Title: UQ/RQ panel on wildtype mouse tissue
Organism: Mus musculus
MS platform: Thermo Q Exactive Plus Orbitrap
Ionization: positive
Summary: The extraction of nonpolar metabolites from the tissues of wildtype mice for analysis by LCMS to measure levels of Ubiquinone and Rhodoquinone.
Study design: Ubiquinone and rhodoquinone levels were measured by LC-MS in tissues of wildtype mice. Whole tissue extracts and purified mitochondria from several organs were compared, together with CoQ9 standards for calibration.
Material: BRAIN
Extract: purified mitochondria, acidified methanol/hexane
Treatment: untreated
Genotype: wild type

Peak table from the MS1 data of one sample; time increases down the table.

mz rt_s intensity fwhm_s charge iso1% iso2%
631.540 323 6.3e4 4 - - -
796.556 323 4.2e4 6 - - -
777.575 323 2.8e4 23 1 76 -
720.699 323 2.5e4 6 - - -
863.607 323 2.4e4 14 - - -
883.697 323 7.7e4 4 - - -
705.132 325 6.1e4 4 1 52 50
826.682 325 2.6e4 4 - - -
744.568 325 2.4e4 8 - - -
923.758 325 6.3e4 10 1 71 -
786.602 325 5.6e4 88 - - -
835.563 325 4.1e4 20 - - -
958.794 325 3.9e4 4 - - -
687.397 325 3.5e4 21 1 30 -
818.452 325 3.2e4 9 - - -
854.570 325 2.5e4 10 - - -
833.599 325 2.3e4 13 - - -
840.693 326 7.4e4 6 - - -
942.789 326 5.3e4 6 - - -
730.564 326 5.0e4 47 - - -
729.562 326 5.0e4 5 - - -
979.708 326 2.5e4 5 - - -
777.567 326 2.3e4 3 - - -
944.788 326 8.2e4 4 1 66 48
726.595 326 4.9e4 5 - - -
949.754 326 3.0e4 2 - - -
647.420 327 7.3e4 5 1 59 -
907.655 327 5.9e4 4 - - -
679.465 327 4.2e4 4 - - -
672.627 327 4.0e4 6 1 60 28
695.442 327 3.8e4 4 1 40 -
933.698 327 3.7e4 4 - - -
615.488 327 3.4e4 4 - - -
978.738 327 3.1e4 12 - - -
818.713 327 3.1e4 4 - - -
604.525 327 2.9e4 18 - - -
957.778 327 2.8e4 9 - - -
853.735 327 2.5e4 6 - - -
864.776 328 1.0e5 11 - - -
834.726 328 7.1e4 6 1 59 -
817.700 328 6.9e4 4 - - -
941.801 328 6.6e4 6 - - -
614.484 328 5.3e4 15 - - -
613.485 328 4.0e4 4 - - -
642.506 328 3.7e4 28 - - -
658.635 328 3.3e4 6 - - -
943.769 328 3.1e4 6 - - -
731.580 328 2.4e4 7 - - -
915.788 328 1.0e5 14 - - -
922.756 328 8.5e4 12 - - -
829.719 328 8.1e4 9 - - -
748.546 328 3.6e4 45 - - -
808.561 328 2.6e4 17 - - -
959.802 328 2.6e4 3 - - -
659.635 328 2.4e4 4 - - -
830.738 329 4.1e4 13 - - -
836.750 329 4.0e4 19 1 67 -
955.759 329 3.3e4 4 - - -
954.792 329 2.4e4 4 - - -
737.551 330 4.7e4 155 - - -
669.623 330 3.2e4 57 - - -
956.781 330 2.8e4 9 - - -
952.790 330 4.4e4 8 - - -
744.659 330 2.9e4 4 - - -
745.678 330 2.5e4 3 - - -
876.797 331 5.4e4 6 - - -
953.808 331 2.9e4 10 - - -
710.502 331 2.4e4 25 - - -
790.587 331 2.3e4 6 - - -
974.733 331 9.1e4 3 1 44 -
994.791 331 7.2e4 5 1 64 -
811.722 331 2.8e4 14 - - -
966.809 331 2.5e4 7 1 58 -
989.696 332 7.7e4 4 1 70 37
656.508 332 3.2e4 20 - - -
697.667 332 2.5e4 10 - - -
748.717 332 2.3e4 10 1 61 -
909.789 333 9.5e4 7 - - -
926.770 333 5.7e4 14 1 68 69
977.719 333 4.8e4 9 - - -
941.781 333 4.4e4 4 - - -
955.745 333 3.7e4 7 - - -
793.570 333 3.3e4 4 - - -
902.757 333 2.3e4 6 - - -
892.736 333 1.0e5 4 - - -
655.496 333 4.2e4 14 - - -
787.599 333 3.2e4 10 - - -
962.851 333 2.9e4 8 - - -
935.828 334 9.9e4 7 1 63 -
929.735 334 4.4e4 8 - - -
635.465 334 3.3e4 43 - - -
901.768 334 3.7e4 11 - - -
891.681 334 3.5e4 4 - - -
949.723 334 3.3e4 5 1 78 -
965.694 334 2.7e4 2 - - -
601.437 334 2.4e4 4 - - -
879.604 336 2.3e4 10 - - -
678.677 336 3.1e4 16 - - -
767.531 336 2.9e4 60 - - -
723.505 337 2.9e4 6 - - -
601.447 337 2.7e4 33 - - -
810.694 337 2.5e4 5 - - -
841.694 338 6.6e4 9 - - -
642.512 338 3.2e4 6 1 50 -
810.702 338 2.4e4 24 - - -
906.731 339 5.7e4 4 - - -
951.705 339 2.5e4 4 - - -
645.491 339 3.9e4 19 1 37 -
631.635 340 6.7e4 65 - - -
604.607 340 5.3e4 8 - - -
879.587 340 3.5e4 4 - - -
791.546 340 3.4e4 62 - - -
938.747 340 2.7e4 10 - - -
858.654 340 2.6e4 7 - - -
746.569 340 2.6e4 12 - - -
854.572 340 2.4e4 12 - - -
818.473 340 2.4e4 16 - - -
605.620 340 2.4e4 7 - - -
790.568 340 2.3e4 10 - - -
873.696 341 7.5e4 4 1 59 -
622.653 341 4.3e4 6 1 43 -
863.613 341 3.0e4 9 1 73 -
900.727 341 7.1e4 4 - - -
847.664 341 3.7e4 7 - - -
816.715 341 2.7e4 4 - - -
842.716 342 9.8e4 10 1 63 -
912.735 342 2.8e4 15 - - -
808.586 343 5.7e4 9 1 66 -
866.792 343 4.9e4 12 - - -
611.610 343 4.0e4 38 - - -
970.790 344 7.7e4 4 1 80 47
883.769 344 3.2e4 14 - - -
925.752 344 7.3e4 6 - - -
604.615 344 3.9e4 6 - - -
965.692 344 3.8e4 4 - - -
601.520 344 2.9e4 4 1 35 -
942.822 345 7.4e4 7 1 72 -
615.491 345 6.3e4 7 - - -
935.707 345 4.5e4 6 1 75 -
951.760 345 4.0e4 6 - - -
796.548 345 3.6e4 3 - - -
950.723 345 2.9e4 4 - - -
794.608 345 2.5e4 26 - - -
909.686 346 7.2e4 7 1 66 -
857.763 346 3.8e4 10 1 44 -
940.790 346 3.7e4 7 - - -
787.605 346 3.3e4 15 - - -
948.832 346 2.9e4 6 - - -
952.776 346 2.8e4 8 - - -
662.683 346 6.6e4 5 1 58 -
937.721 346 3.6e4 6 - - -
793.583 346 3.3e4 18 - - -
635.462 347 3.4e4 29 - - -
819.599 347 2.7e4 16 - - -
930.797 347 2.3e4 5 - - -
621.631 347 1.0e5 11 1 56 -
692.695 347 8.0e4 7 1 51 -
697.651 347 6.1e4 10 1 33 -
647.420 347 5.4e4 6 1 56 -
911.707 347 4.8e4 7 - - -
932.799 347 4.1e4 14 - - -
604.523 347 3.4e4 16 - - -
614.487 347 3.3e4 37 - - -
675.664 347 3.1e4 8 1 56 -
980.738 347 2.7e4 4 1 69 -
643.612 347 2.6e4 12 - - -
695.441 347 2.4e4 6 - - -
622.446 347 2.3e4 6 - - -
679.485 348 3.9e4 65 - - -
911.718 350 2.9e4 8 - - -
840.565 350 2.7e4 21 - - -
930.782 350 2.4e4 5 - - -
700.552 350 2.3e4 6 - - -
687.388 350 3.1e4 14 - - -
857.747 351 3.9e4 5 - - -
882.764 352 3.5e4 6 - - -
838.771 352 2.9e4 10 - - -
906.837 352 2.5e4 3 - - -
996.805 353 7.5e4 5 1 73 30
899.721 353 6.7e4 6 - - -
856.737 353 5.2e4 9 - - -
928.778 353 3.6e4 4 1 82 -
915.691 353 3.1e4 9 - - -
936.842 353 2.8e4 8 - - -
673.525 354 2.3e4 20 - - -
610.611 354 7.9e4 9 - - -
807.572 354 4.6e4 86 - - -
687.396 354 3.4e4 7 1 17 -
723.512 354 3.1e4 25 - - -
853.741 354 2.7e4 10 1 57 58
900.732 355 6.8e4 6 - - -
967.697 355 4.1e4 4 1 56 -
753.513 355 3.9e4 249 - - -
951.746 355 5.9e4 6 1 76 60
941.684 355 5.2e4 7 1 59 -
925.728 356 1.1e5 9 1 72 45
941.693 356 7.1e4 4 - - -
822.661 356 2.8e4 4 - - -
746.566 357 2.7e4 6 - - -
621.445 358 5.7e4 277 - - -
911.708 358 4.0e4 9 - - -
793.592 358 3.6e4 12 - - -
787.609 358 3.5e4 48 - - -
640.591 358 3.0e4 56 - - -
687.386 358 2.9e4 4 - - -
912.723 358 2.6e4 12 - - -
618.619 358 2.4e4 14 - - -
954.761 358 2.3e4 7 - - -
790.583 358 2.3e4 4 - - -
864.776 358 1.1e5 23 1 55 17
616.465 358 4.0e4 265 - - -
854.578 358 2.9e4 46 1 48 -
777.586 358 2.5e4 9 - - -
944.852 359 3.4e4 9 1 71 -
723.508 359 2.8e4 8 - - -
617.524 359 2.6e4 5 - - -
645.486 359 2.5e4 18 - - -
777.578 359 2.4e4 49 - - -
604.515 359 2.4e4 4 - - -
798.644 359 2.3e4 5 - - -
744.580 360 2.8e4 53 - - -
865.659 360 4.8e4 4 - - -
867.667 360 2.8e4 5 - - -
838.769 360 2.3e4 6 - - -
918.699 361 8.3e4 6 - - -
796.533 361 4.9e4 145 - - -
866.647 361 3.9e4 8 - - -
861.502 361 3.4e4 21 - - -
839.636 361 3.2e4 6 - - -
867.676 361 3.2e4 6 - - -
849.693 362 9.8e4 7 - - -
818.727 362 8.8e4 6 1 51 -
850.686 362 7.9e4 9 1 34 -
919.678 362 5.2e4 7 - - -
819.724 362 4.6e4 7 - - -
823.675 362 4.3e4 6 1 60 -
933.668 362 4.2e4 10 - - -
959.675 362 3.3e4 7 1 78 -
892.657 363 9.0e4 9 - - -
980.279 363 7.8e4 36 1 90 85
610.603 363 7.6e4 7 - - -
907.630 363 3.8e4 4 1 45 -
836.566 363 3.0e4 10 - - -
792.716 363 2.9e4 8 1 48 -
937.715 363 2.6e4 13 - - -
790.583 363 2.4e4 5 - - -
893.674 363 6.0e4 12 - - -
687.395 363 3.1e4 7 - - -
604.524 363 2.8e4 43 - - -
804.607 363 2.2e4 28 - - -
817.458 364 7.3e4 96 - - -
792.575 364 5.9e4 14 1 57 -
604.613 364 4.5e4 23 1 49 -
658.516 364 3.9e4 6 - - -
934.672 364 2.8e4 6 1 84 -
920.703 364 2.6e4 13 - - -
840.558 364 2.5e4 10 - - -
615.622 365 6.7e4 12 - - -
879.594 365 3.2e4 15 - - -
689.523 365 2.3e4 81 - - -
779.152 365 3.7e4 6 1 71 76
925.799 366 4.5e4 15 - - -
983.277 366 4.3e4 34 - - -
774.586 366 2.6e4 119 - - -
947.763 366 3.0e4 7 - - -
610.613 367 7.6e4 23 - - -
642.509 367 3.8e4 76 - - -
650.687 367 2.7e4 4 - - -
899.777 368 9.9e4 16 - - -
900.769 368 7.4e4 16 - - -
810.567 368 3.2e4 4 - - -
920.840 368 2.2e4 8 - - -
808.672 369 8.3e4 5 1 60 -
944.861 369 2.9e4 4 - - -
832.639 369 2.7e4 10 - - -
810.712 369 2.6e4 9 - - -
972.803 370 1.1e5 6 1 80 -
615.587 370 6.2e4 22 - - -
977.751 370 3.4e4 5 - - -
601.441 370 2.4e4 14 - - -
948.804 370 7.5e4 7 1 78 -
891.813 370 4.5e4 5 - - -
943.698 370 3.2e4 8 - - -
993.728 370 2.6e4 4 1 83 -
937.715 370 2.3e4 5 - - -
638.646 371 2.8e4 20 - - -
614.481 371 3.1e4 9 - - -
984.276 373 2.4e4 32 - - -
884.773 373 4.0e4 10 - - -
840.540 373 2.5e4 10 - - -
858.778 374 3.1e4 4 - - -
908.761 377 2.4e4 6 - - -
902.654 378 5.9e4 6 - - -
601.451 378 2.4e4 11 - - -
909.766 378 2.6e4 4 1 76 -
907.645 380 2.4e4 15 - - -
792.570 381 4.4e4 14 - - -
604.604 381 4.3e4 7 - - -
686.540 381 3.4e4 131 - - -
793.592 381 3.4e4 12 - - -
879.589 381 2.7e4 9 - - -
777.587 381 2.2e4 15 - - -
611.625 381 2.7e4 6 - - -
951.828 382 3.2e4 6 - - -
969.723 382 3.0e4 7 1 95 -
953.762 383 3.9e4 9 1 75 59
985.689 383 2.3e4 5 1 69 -
820.605 384 2.6e4 39 - - -
946.702 384 2.5e4 10 - - -
804.775 384 2.3e4 9 1 67 -
918.841 384 6.6e4 7 - - -
917.696 385 6.0e4 10 - - -
902.710 385 5.9e4 7 - - -
840.562 385 2.5e4 14 - - -
792.563 386 4.0e4 97 - - -
810.549 386 4.0e4 28 - - -
748.546 386 3.3e4 199 - - -
892.808 386 8.2e4 7 - - -
687.388 387 2.6e4 28 - - -
879.603 387 2.3e4 11 - - -
734.736 387 4.2e4 7 1 54 -
645.497 387 3.1e4 29 - - -
871.740 387 2.9e4 17 - - -
866.799 387 2.7e4 14 - - -
840.695 388 6.1e4 5 - - -
961.695 388 5.2e4 9 1 83 63
601.517 388 3.1e4 6 1 36 -
841.683 389 5.0e4 10 - - -
901.808 390 6.2e4 6 - - -
937.687 390 3.8e4 11 - - -
909.671 390 3.3e4 10 - - -
746.564 390 2.6e4 13 - - -
935.688 390 6.4e4 11 - - -
820.741 391 9.4e4 9 1 56 -
790.576 391 2.3e4 11 - - -
842.684 392 3.5e4 10 1 60 -
767.534 392 2.7e4 170 - - -
951.659 392 2.4e4 8 - - -
615.624 392 6.0e4 11 - - -
825.696 392 5.8e4 8 1 62 -
723.512 392 3.5e4 174 - - -
793.582 392 2.7e4 23 - - -
946.710 392 2.5e4 14 - - -
918.835 392 2.3e4 4 - - -
771.641 393 4.5e4 11 1 58 -
936.690 393 4.4e4 11 - - -
832.645 393 3.3e4 20 - - -
815.657 393 2.7e4 10 1 57 -
794.744 394 2.5e4 6 1 58 -
715.591 395 2.6e4 10 - - -
714.591 395 5.1e4 9 1 46 -
840.567 395 2.4e4 10 - - -
651.565 397 4.8e4 10 1 58 24
832.663 397 3.3e4 18 - - -
863.622 397 3.1e4 12 1 63 -
858.663 397 2.7e4 23 - - -
818.452 397 2.6e4 7 - - -
907.645 397 2.3e4 6 - - -
687.400 397 2.3e4 7 1 44 -
908.757 398 3.3e4 15 - - -
901.789 398 2.4e4 10 - - -
810.567 399 2.9e4 6 1 49 -
930.756 399 2.6e4 7 - - -
925.810 400 7.3e4 11 - - -
950.824 400 3.9e4 6 1 79 -
665.587 400 7.2e4 15 - - -
691.608 400 3.2e4 12 - - -
810.707 400 3.0e4 25 - - -
791.542 400 2.6e4 7 - - -
742.622 401 3.3e4 13 1 64 -
854.572 401 2.6e4 23 - - -
896.740 401 2.4e4 6 - - -
613.552 402 3.0e4 6 - - -
945.727 402 3.8e4 9 1 70 -
880.604 403 2.7e4 10 - - -
912.806 403 2.4e4 7 - - -
626.575 404 3.9e4 20 - - -
886.796 405 7.3e4 7 1 65 36
891.758 405 2.7e4 6 - - -
860.777 405 9.6e4 7 1 58 -
907.710 405 2.8e4 3 - - -
881.706 405 2.6e4 4 - - -
667.608 406 4.9e4 18 - - -
865.735 406 3.8e4 7 1 69 -
642.605 407 4.5e4 19 - - -
879.599 407 3.6e4 12 - - -
692.615 407 3.9e4 20 1 50 -
834.759 408 4.8e4 6 1 65 30
839.718 408 3.5e4 10 - - -
608.604 408 4.3e4 25 - - -
654.607 409 6.9e4 39 - - -
793.581 409 2.6e4 13 - - -
880.599 410 2.4e4 7 - - -
637.596 411 4.3e4 18 - - -
609.612 411 2.6e4 5 - - -
694.634 411 7.2e4 41 1 46 -
655.610 411 3.5e4 26 - - -
615.587 412 5.7e4 28 - - -
840.542 412 2.5e4 13 - - -
683.638 412 2.5e4 11 - - -
